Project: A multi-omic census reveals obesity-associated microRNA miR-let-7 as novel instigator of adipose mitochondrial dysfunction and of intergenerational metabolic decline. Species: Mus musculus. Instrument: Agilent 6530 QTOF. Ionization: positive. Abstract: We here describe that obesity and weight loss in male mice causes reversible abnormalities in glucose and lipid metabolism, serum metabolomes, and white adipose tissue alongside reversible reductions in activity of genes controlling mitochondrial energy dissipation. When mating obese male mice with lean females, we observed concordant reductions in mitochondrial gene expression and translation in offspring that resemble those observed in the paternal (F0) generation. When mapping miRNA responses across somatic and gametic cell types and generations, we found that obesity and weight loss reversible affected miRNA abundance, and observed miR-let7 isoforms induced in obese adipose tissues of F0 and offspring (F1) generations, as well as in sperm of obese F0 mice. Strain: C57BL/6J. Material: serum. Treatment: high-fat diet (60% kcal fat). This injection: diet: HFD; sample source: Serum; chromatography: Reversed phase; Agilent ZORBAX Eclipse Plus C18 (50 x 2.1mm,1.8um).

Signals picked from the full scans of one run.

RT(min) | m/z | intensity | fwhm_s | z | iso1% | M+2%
0.87 | 316.869 | 3.2e3 | 2 | - | - | -
0.87 | 248.883 | 3.1e3 | 2 | - | - | -
0.88 | 452.844 | 2.7e3 | 2 | - | - | -
0.88 | 446.889 | 3.8e3 | 1 | - | - | -
0.88 | 310.913 | 3.5e3 | 1 | - | - | -
0.88 | 106.951 | 3.2e3 | 2 | - | - | -
0.88 | 514.875 | 2.8e3 | 1 | - | - | -
0.89 | 142.947 | 3.4e3 | 1 | - | - | -
0.89 | 322.886 | 3.2e3 | 2 | - | - | -
0.89 | 458.858 | 1.5e3 | 2 | - | - | -
0.89 | 284.909 | 4.0e3 | 1 | - | - | -
0.89 | 410.856 | 3.7e3 | 2 | - | - | -
0.89 | 234.895 | 2.6e3 | 2 | - | - | -
0.89 | 148.935 | 2.6e3 | 2 | - | - | -
0.89 | 353.126 | 1.1e3 | 2 | - | - | -
0.90 | 274.882 | 3.9e3 | 2 | - | - | -
0.90 | 400.827 | 3.0e3 | 2 | - | - | -
0.90 | 402.824 | 2.5e3 | 2 | - | - | -
0.90 | 276.879 | 2.5e3 | 2 | - | - | -
0.90 | 596.758 | 1.2e3 | 2 | - | - | -
0.90 | 530.769 | 1.0e3 | 2 | - | - | -
0.90 | 150.932 | 1.0e3 | 1 | - | - | -
0.90 | 264.852 | 3.1e3 | 3 | - | - | -
0.90 | 98.919 | 2.8e3 | 12 | - | - | -
0.90 | 334.837 | 2.3e3 | 2 | - | - | -
0.90 | 332.842 | 2.1e3 | 3 | - | - | -
0.90 | 450.751 | 1.9e3 | 2 | - | - | -
0.90 | 518.743 | 1.6e3 | 2 | - | - | -
0.90 | 460.784 | 1.5e3 | 2 | - | - | -
0.90 | 466.733 | 8.7e2 | 2 | - | - | -
0.90 | 520.740 | 8.6e2 | 2 | - | - | -
0.90 | 574.701 | 7.8e2 | 2 | - | - | -
0.90 | 706.637 | 7.0e2 | 2 | - | - | -
0.91 | 138.906 | 3.0e3 | 12 | - | - | -
0.91 | 140.903 | 2.1e3 | 13 | - | - | -
0.91 | 382.766 | 2.0e3 | 3 | - | - | -
0.91 | 392.795 | 2.0e3 | 3 | - | - | -
0.91 | 322.812 | 1.6e3 | 2 | - | - | -
0.91 | 390.798 | 1.6e3 | 3 | - | - | -
0.91 | 235.057 | 1.6e3 | 2 | - | - | -
0.91 | 448.755 | 1.4e3 | 2 | - | - | -
0.91 | 452.747 | 1.1e3 | 2 | - | - | -
0.91 | 578.697 | 1.1e3 | 2 | - | - | -
0.91 | 268.844 | 1.0e3 | 2 | - | - | -
0.91 | 500.681 | 9.7e2 | 2 | - | - | -
0.91 | 458.698 | 8.6e2 | 2 | - | - | -
0.91 | 636.657 | 8.5e2 | 1 | - | - | -
0.91 | 114.893 | 8.3e2 | 13 | - | - | -
0.91 | 752.578 | 7.9e2 | 2 | - | - | -
0.91 | 438.725 | 7.8e2 | 2 | - | - | -
0.91 | 211.141 | 3.9e3 | 2 | - | - | -
0.91 | 266.850 | 2.6e3 | 3 | - | - | -
0.91 | 324.810 | 1.7e3 | 3 | - | - | -
0.91 | 152.067 | 1.5e3 | 2 | - | - | -
0.91 | 258.818 | 1.1e3 | 2 | - | - | -
0.91 | 566.670 | 1.0e3 | 2 | - | - | -
0.91 | 442.721 | 9.9e2 | 2 | - | - | -
0.91 | 326.804 | 9.0e2 | 2 | - | - | -
0.91 | 210.887 | 8.8e2 | 2 | - | - | -
0.91 | 626.634 | 7.2e2 | 2 | - | - | -
0.92 | 189.160 | 2.1e3 | 2 | - | - | -
0.92 | 440.725 | 1.1e3 | 3 | - | - | -
0.93 | 348.081 | 2.5e3 | 1 | - | - | -
0.93 | 213.074 | 1.2e3 | 3 | - | - | -
0.93 | 568.664 | 1.1e3 | 2 | - | - | -
0.93 | 112.895 | 1.7e3 | 4 | - | - | -
0.93 | 398.744 | 7.8e2 | 1 | - | - | -
0.93 | 179.091 | 7.4e2 | 2 | - | - | -
0.94 | 207.014 | 1.6e3 | 2 | - | - | -
0.94 | 134.018 | 1.3e3 | 1 | - | - | -
0.94 | 249.000 | 1.3e3 | 5 | - | - | -
0.94 | 270.797 | 1.3e3 | 2 | - | - | -
0.94 | 364.920 | 7.9e2 | 5 | - | - | -
0.94 | 334.946 | 7.5e2 | 3 | - | - | -
0.94 | 540.792 | 7.1e2 | 2 | - | - | -
0.94 | 274.788 | 6.9e2 | 3 | - | - | -
0.95 | 254.824 | 3.8e3 | 10 | - | - | -
0.95 | 494.842 | 3.5e3 | 9 | - | - | -
0.95 | 263.010 | 2.7e3 | 4 | - | - | -
0.95 | 220.035 | 2.3e3 | 2 | - | - | -
0.95 | 372.738 | 2.2e3 | 8 | - | - | -
0.95 | 314.780 | 2.1e3 | 9 | - | - | -
0.95 | 164.031 | 1.6e3 | 3 | - | - | -
0.95 | 374.736 | 1.6e3 | 8 | - | - | -
0.95 | 312.783 | 1.3e3 | 3 | - | - | -
0.95 | 178.059 | 1.3e3 | 2 | - | - | -
0.95 | 448.667 | 1.2e3 | 4 | - | - | -
0.95 | 60.080 | 1.2e3 | 3 | - | - | -
0.95 | 227.944 | 1.2e3 | 4 | - | - | -
0.95 | 330.750 | 1.1e3 | 2 | - | - | -
0.95 | 548.615 | 9.6e2 | 3 | - | - | -
0.95 | 167.023 | 9.3e2 | 2 | - | - | -
0.95 | 546.614 | 9.0e2 | 8 | - | - | -
0.95 | 904.541 | 8.9e2 | 2 | - | - | -
0.95 | 408.012 | 8.6e2 | 4 | - | - | -
0.95 | 906.539 | 8.6e2 | 2 | - | - | -
0.95 | 185.958 | 8.5e2 | 6 | - | - | -
0.95 | 846.585 | 8.3e2 | 8 | - | - | -
0.95 | 345.861 | 8.3e2 | 4 | - | - | -
0.95 | 366.918 | 7.8e2 | 2 | - | - | -
0.95 | 450.663 | 7.8e2 | 3 | - | - | -
0.95 | 504.626 | 7.1e2 | 8 | - | - | -
0.95 | 378.926 | 3.6e3 | 8 | - | - | -
0.95 | 221.029 | 3.0e3 | 4 | - | - | -
0.95 | 492.846 | 2.5e3 | 8 | - | - | -
0.95 | 102.055 | 2.2e3 | 2 | - | - | -
0.95 | 159.075 | 1.9e3 | 2 | - | - | -
0.95 | 214.057 | 1.8e3 | 3 | - | - | -
0.95 | 97.028 | 1.6e3 | 3 | - | - | -
0.95 | 88.076 | 1.5e3 | 2 | - | - | -
0.95 | 200.859 | 1.5e3 | 7 | - | - | -
0.95 | 490.652 | 1.3e3 | 9 | - | - | -
0.95 | 388.712 | 1.2e3 | 9 | - | - | -
0.95 | 510.819 | 1.2e3 | 3 | - | - | -
0.95 | 214.837 | 1.1e3 | 9 | - | - | -
0.95 | 390.710 | 1.1e3 | 8 | - | - | -
0.95 | 189.155 | 9.8e2 | 2 | - | - | -
0.95 | 670.715 | 9.3e2 | 3 | - | - | -
0.95 | 554.793 | 8.7e2 | 3 | - | - | -
0.95 | 610.759 | 8.6e2 | 6 | - | - | -
0.95 | 350.050 | 8.2e2 | 3 | - | - | -
0.95 | 788.630 | 8.1e2 | 4 | - | - | -
0.95 | 101.071 | 8.1e2 | 1 | - | - | -
0.95 | 550.609 | 7.5e2 | 4 | - | - | -
0.96 | 196.865 | 4.2e3 | 9 | - | - | -
0.96 | 292.198 | 3.5e3 | 5 | - | - | -
0.96 | 127.039 | 2.9e3 | 2 | - | - | -
0.96 | 85.029 | 2.8e3 | 3 | - | - | -
0.96 | 432.695 | 1.6e3 | 9 | - | - | -
0.96 | 163.061 | 1.5e3 | 3 | - | - | -
0.96 | 126.022 | 1.5e3 | 4 | - | - | -
0.96 | 441.073 | 1.1e3 | 2 | - | - | -
0.96 | 69.033 | 1.1e3 | 2 | - | - | -
0.96 | 488.659 | 9.5e2 | 9 | - | - | -
0.96 | 552.804 | 9.0e2 | 8 | - | - | -
0.96 | 844.593 | 8.4e2 | 5 | - | - | -
0.96 | 492.646 | 7.8e2 | 3 | - | - | -
0.96 | 512.813 | 7.8e2 | 3 | - | - | -
0.96 | 508.823 | 7.3e2 | 4 | - | - | -
0.96 | 166.052 | 7.1e2 | 4 | - | - | -
0.96 | 245.074 | 3.7e3 | 4 | - | - | -
0.96 | 137.070 | 2.6e3 | 4 | - | - | -
0.96 | 496.840 | 2.3e3 | 8 | - | - | -
0.96 | 430.697 | 1.9e3 | 4 | - | - | -
0.96 | 74.061 | 1.4e3 | 2 | - | - | -
0.96 | 212.839 | 1.2e3 | 8 | - | - | -
0.96 | 157.046 | 1.1e3 | 3 | - | - | -
0.96 | 506.629 | 1.0e3 | 2 | - | - | -
0.96 | 800.410 | 7.0e2 | 2 | - | - | -
0.97 | 612.751 | 7.9e2 | 8 | - | - | -
0.97 | 323.006 | 2.5e3 | 5 | - | - | -
0.97 | 488.652 | 1.3e3 | 4 | - | - | -
0.97 | 434.691 | 1.1e3 | 3 | - | - | -
0.97 | 235.164 | 9.5e2 | 4 | - | - | -
0.97 | 274.794 | 8.4e2 | 6 | - | - | -
0.98 | 376.928 | 3.7e3 | 8 | - | - | -
0.98 | 263.080 | 2.0e3 | 2 | - | - | -
0.98 | 380.928 | 1.5e3 | 2 | - | - | -
0.98 | 158.041 | 1.3e3 | 5 | - | - | -
0.98 | 102.090 | 8.5e2 | 7 | - | - | -
0.98 | 280.846 | 8.4e2 | 3 | - | - | -
0.98 | 285.906 | 8.2e2 | 3 | - | - | -
0.98 | 450.074 | 7.0e2 | 5 | - | - | -
0.99 | 449.076 | 2.9e3 | 4 | - | - | -
0.99 | 186.074 | 1.1e3 | 4 | - | - | -
0.99 | 922.514 | 7.1e2 | 3 | - | - | -
0.99 | 301.172 | 2.3e3 | 3 | - | - | -
0.99 | 471.057 | 2.0e3 | 3 | - | - | -
0.99 | 493.041 | 1.8e3 | 3 | - | - | -
0.99 | 125.021 | 1.6e3 | 3 | - | - | -
0.99 | 315.164 | 1.3e3 | 2 | - | - | -
0.99 | 515.022 | 1.3e3 | 4 | - | - | -
0.99 | 330.754 | 8.7e2 | 7 | - | - | -
0.99 | 572.982 | 7.6e2 | 4 | - | - | -
1.00 | 83.022 | 3.7e3 | 5 | - | - | -
1.00 | 200.069 | 2.2e3 | 4 | - | - | -
1.00 | 176.041 | 2.2e3 | 3 | - | - | -
1.00 | 276.120 | 2.1e3 | 3 | - | - | -
1.00 | 320.228 | 1.9e3 | 2 | - | - | -
1.00 | 298.100 | 1.6e3 | 4 | - | - | -
1.00 | 157.054 | 1.2e3 | 3 | - | - | -
1.00 | 90.055 | 3.2e3 | 6 | - | - | -
1.00 | 122.058 | 2.8e3 | 5 | - | - | -
1.00 | 263.078 | 1.7e3 | 4 | - | - | -
1.00 | 285.129 | 1.6e3 | 2 | - | - | -
1.00 | 214.052 | 1.2e3 | 3 | - | - | -
1.00 | 172.031 | 1.1e3 | 3 | - | - | -
1.00 | 365.107 | 1.1e3 | 6 | - | - | -
1.01 | 160.035 | 1.6e3 | 2 | - | - | -
1.01 | 222.885 | 1.5e3 | 3 | - | - | -
1.01 | 58.066 | 1.5e3 | 3 | - | - | -
1.01 | 510.814 | 8.8e2 | 3 | - | - | -
1.01 | 231.142 | 8.1e2 | 3 | - | - | -
1.01 | 275.952 | 7.2e2 | 2 | - | - | -
1.01 | 104.070 | 2.8e3 | 4 | - | - | -
1.01 | 189.160 | 1.2e3 | 3 | - | - | -
1.01 | 244.081 | 1.1e3 | 2 | - | - | -
1.01 | 228.019 | 1.0e3 | 2 | - | - | -
1.01 | 498.840 | 8.9e2 | 2 | - | - | -
1.01 | 295.161 | 8.0e2 | 2 | - | - | -
